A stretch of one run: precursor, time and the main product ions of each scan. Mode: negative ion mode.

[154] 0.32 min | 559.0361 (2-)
> (57.709 17)
> (60.916 51)
> (70.809 19)
> (82.797 14)
> (91.371 19)
> (111.767 15)
> (152.653 15)
> (153.614 16)
> (220.950 17)
> (247.596 19)
> (314.923 17)
> (539.027 28)
> (559.036 999)
> (576.840 18)

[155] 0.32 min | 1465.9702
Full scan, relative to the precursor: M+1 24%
> (226.794 273)
> (301.709 999)
> (320.360 258)
> (360.275 265)
> (427.002 272)
> (497.714 289)
> (712.570 931)

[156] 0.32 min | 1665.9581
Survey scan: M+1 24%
> (190.919 209)
> (219.378 999)
> (420.920 244)
> (762.653 229)

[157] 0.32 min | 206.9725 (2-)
> (75.002 52)
> (118.992 514)
> (125.872 293)
> (126.873 36)
> (127.869 544)
> (157.862 75)
> (159.860 143)
> (162.839 216)
> (162.982 999)
> (163.846 223)
> (206.972 302)

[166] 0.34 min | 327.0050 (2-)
> (118.543 16)
> (219.049 53)
> (239.014 18)
> (278.987 18)
> (286.992 97)
> (301.660 17)
> (307.001 228)
> (310.109 16)
> (327.005 999)

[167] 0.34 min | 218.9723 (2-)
> (61.987 186)
> (127.869 316)
> (128.870 278)
> (129.867 710)
> (160.842 712)
> (161.857 216)
> (166.866 156)
> (170.987 220)
> (172.883 149)
> (174.989 999)
> (175.036 161)
> (184.877 340)
> (198.982 392)
> (199.000 225)
> (201.835 792)
> (201.879 273)
> (202.887 248)

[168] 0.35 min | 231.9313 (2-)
> (60.553 66)
> (84.938 106)
> (99.925 450)
> (100.932 220)
> (113.941 51)
> (115.920 296)
> (116.928 256)
> (122.894 44)
> (125.872 58)
> (127.869 999)
> (128.878 116)
> (129.936 138)
> (132.867 149)
> (134.047 176)
> (134.865 158)
> (141.868 47)
> (142.944 189)
> (143.951 202)
> (144.923 106)
> (147.946 60)
> (157.931 55)
> (159.042 114)
> (159.860 303)
> (160.046 88)
> (168.071 44)
> (175.942 499)
> (181.897 331)
> (183.893 106)
> (185.951 88)
> (186.874 88)
> (186.918 89)
> (186.935 205)
> (187.881 77)
> (187.942 270)
> (204.883 180)
> (219.132 131)

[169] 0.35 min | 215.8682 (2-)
> (125.872 999)
> (126.880 76)
> (157.863 272)
> (170.870 45)

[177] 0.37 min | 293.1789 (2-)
> (58.415 15)
> (60.910 39)
> (96.959 477)
> (164.836 18)
> (252.988 28)
> (272.996 25)
> (293.180 999)
> (301.656 34)

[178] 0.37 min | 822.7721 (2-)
> (57.014 534)
> (60.908 899)
> (60.916 589)
> (73.812 535)
> (89.035 501)
> (97.656 606)
> (101.349 516)
> (120.005 592)
> (193.906 549)
> (203.185 593)
> (229.742 540)
> (266.534 599)
> (301.646 889)
> (348.985 672)
> (702.452 999)

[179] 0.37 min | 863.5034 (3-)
> (219.086 999)
> (435.020 544)

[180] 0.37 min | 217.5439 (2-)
> (125.873 40)
> (127.870 999)
> (128.877 80)
> (145.027 54)
> (159.860 266)
> (172.868 39)
> (172.993 87)
> (181.897 61)

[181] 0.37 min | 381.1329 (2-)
> (60.320 22)
> (60.681 48)
> (61.880 22)
> (69.389 23)
> (72.716 24)
> (96.959 100)
> (106.249 24)
> (111.568 22)
> (154.053 87)
> (160.842 26)
> (163.762 21)
> (208.075 103)
> (216.430 45)
> (216.456 181)
> (234.439 23)
> (240.066 72)
> (300.990 32)
> (301.707 46)
> (340.985 41)
> (361.011 33)
> (381.134 999)

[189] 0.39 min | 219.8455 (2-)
> (129.867 18)
> (159.894 5)
> (160.841 24)
> (161.857 6)
> (184.876 12)
> (201.835 14)
> (201.880 12)
> (202.887 19)
> (215.226 18)
> (219.845 999)

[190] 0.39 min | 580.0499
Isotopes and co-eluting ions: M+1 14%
> (60.911 20)
> (70.020 6)
> (70.052 7)
> (135.016 7)
> (275.962 7)
> (301.708 14)
> (367.035 79)
> (491.050 10)
> (540.034 8)
> (559.036 17)
> (560.042 28)
> (580.050 999)

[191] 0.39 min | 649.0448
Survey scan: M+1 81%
> (96.029 10)
> (213.014 23)
> (238.975 12)
> (301.703 22)
> (347.012 17)
> (367.018 30)
> (370.919 12)
> (387.024 15)
> (435.023 189)
> (436.025 11)
> (580.052 25)
> (629.038 27)
> (649.046 999)

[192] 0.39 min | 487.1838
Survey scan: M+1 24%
> (60.910 81)
> (73.040 766)
> (85.040 78)
> (162.839 30)
> (173.058 102)
> (259.107 999)
> (276.804 37)
> (487.184 564)

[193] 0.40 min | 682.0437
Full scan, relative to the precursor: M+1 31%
> (60.905 63)
> (60.908 70)
> (92.995 44)
> (100.053 39)
> (107.905 35)
> (143.010 211)
> (148.039 35)
> (151.093 35)
> (213.014 395)
> (220.064 34)
> (229.009 73)
> (301.708 81)
> (453.033 999)
> (566.188 36)
> (632.860 37)
> (650.048 64)
> (682.043 470)

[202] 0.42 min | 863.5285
> (119.899 100)
> (203.794 103)
> (213.014 294)
> (214.200 98)
> (216.010 999)
> (337.003 106)
> (723.395 111)

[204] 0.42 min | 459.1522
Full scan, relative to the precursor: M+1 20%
> (60.915 34)
> (215.082 108)
> (215.109 123)
> (245.091 999)
> (459.152 295)

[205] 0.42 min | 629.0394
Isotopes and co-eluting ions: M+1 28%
> (60.913 24)
> (81.016 14)
> (116.838 13)
> (215.086 245)
> (486.292 24)
> (609.041 24)
> (629.040 999)

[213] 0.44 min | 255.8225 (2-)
> (219.845 999)

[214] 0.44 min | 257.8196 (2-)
> (219.845 455)
> (221.842 999)

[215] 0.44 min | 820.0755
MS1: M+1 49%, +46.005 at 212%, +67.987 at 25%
> (60.910 392)
> (96.100 142)
> (202.154 144)
> (351.927 154)
> (393.224 147)
> (544.724 151)
> (629.845 183)
> (702.103 243)
> (820.080 999)

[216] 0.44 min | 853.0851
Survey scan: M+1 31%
> (133.876 207)
> (193.086 180)
> (218.107 426)
> (218.133 665)
> (336.989 194)
> (350.810 184)
> (630.553 207)
> (742.183 197)
> (853.090 999)

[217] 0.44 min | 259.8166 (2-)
> (199.037 31)
> (218.104 67)
> (221.842 999)
> (223.839 598)
> (259.817 45)

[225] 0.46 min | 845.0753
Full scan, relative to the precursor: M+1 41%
> (109.145 231)
> (135.858 245)
> (434.843 296)
> (845.078 999)

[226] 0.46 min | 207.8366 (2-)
> (125.872 520)
> (127.869 999)
> (157.862 123)
> (159.860 231)
> (162.839 420)
> (163.846 373)
> (207.837 41)

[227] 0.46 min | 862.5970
> (130.927 153)
> (165.164 153)
> (210.818 178)
> (213.014 402)
> (215.972 788)
> (215.999 999)
> (367.840 192)
> (567.868 184)
> (678.396 162)

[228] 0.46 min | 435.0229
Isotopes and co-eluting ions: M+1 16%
> (60.915 8)
> (231.009 5)
> (301.716 7)
> (307.000 5)
> (327.007 21)
> (347.012 22)
> (367.019 6)
> (415.016 19)
> (435.023 999)

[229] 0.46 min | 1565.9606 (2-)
> (133.834 444)
> (137.295 398)
> (137.395 413)
> (154.928 468)
> (221.962 436)
> (278.021 419)
> (710.821 999)
> (710.968 595)
> (724.802 547)
> (860.597 548)
> (1405.943 617)

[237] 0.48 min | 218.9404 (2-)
> (61.987 163)
> (127.870 412)
> (128.870 219)
> (129.866 571)
> (160.842 591)
> (161.857 177)
> (170.987 154)
> (174.989 999)
> (178.993 183)
> (184.876 307)
> (198.981 348)
> (198.999 184)
> (201.835 418)
> (201.879 232)
> (202.887 424)
> (237.856 163)

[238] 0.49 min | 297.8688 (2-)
> (112.985 71)
> (125.873 67)
> (217.441 48)
> (217.475 70)
> (219.845 434)
> (228.902 52)
> (242.920 39)
> (246.870 202)
> (260.885 219)
> (261.893 999)
> (301.659 41)

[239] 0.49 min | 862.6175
> (60.906 796)
> (60.910 727)
> (208.026 494)
> (213.014 999)
> (240.873 473)
> (387.369 458)
> (683.178 580)
> (701.975 801)
> (722.724 538)
> (757.719 515)

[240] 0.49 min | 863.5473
> (95.107 513)
> (119.998 430)
> (120.161 427)
> (133.052 459)
> (213.014 999)

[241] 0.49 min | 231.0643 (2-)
> (60.566 31)
> (99.925 81)
> (100.932 35)
> (115.920 59)
> (116.928 42)
> (125.872 45)
> (127.870 230)
> (128.877 25)
> (129.936 32)
> (132.867 241)
> (134.046 38)
> (140.960 161)
> (142.943 56)
> (143.951 42)
> (144.923 22)
> (147.061 54)
> (156.955 134)
> (157.931 28)
> (159.042 453)
> (159.860 34)
> (167.067 254)
> (175.942 101)
> (181.897 120)
> (182.897 45)
> (184.950 710)
> (186.873 24)
> (186.934 51)
> (187.074 92)
> (187.942 56)
> (190.992 46)
> (202.886 54)
> (202.960 31)
> (204.884 65)
> (210.999 77)
> (218.726 108)
> (231.064 999)

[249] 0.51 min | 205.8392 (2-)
> (125.872 999)
> (157.863 263)
> (160.842 313)
> (161.849 274)
> (205.840 36)

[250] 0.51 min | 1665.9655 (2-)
> (127.478 81)
> (215.298 999)
> (301.664 135)
> (332.010 62)
> (726.586 78)

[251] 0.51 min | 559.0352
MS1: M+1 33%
> (60.917 43)
> (75.924 17)
> (88.029 17)
> (155.127 17)
> (559.036 999)

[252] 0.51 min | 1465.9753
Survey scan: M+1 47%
> (120.484 563)
> (129.406 519)
> (138.655 594)
> (169.663 578)
> (323.492 629)
> (423.313 623)
> (702.093 999)
> (1305.961 827)

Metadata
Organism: Danio rerio
Mass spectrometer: Thermo Q Exactive HF-X Orbitrap
Run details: time: 4 weeks; method: reversed phase C18, positive/negative switching, lipidomics; material: muscle; genotype: tango2 mutant; chromatography: Reversed phase; ACQUITY UPLC BEH C18 (100 x 2.1mm,1.7um)
Study: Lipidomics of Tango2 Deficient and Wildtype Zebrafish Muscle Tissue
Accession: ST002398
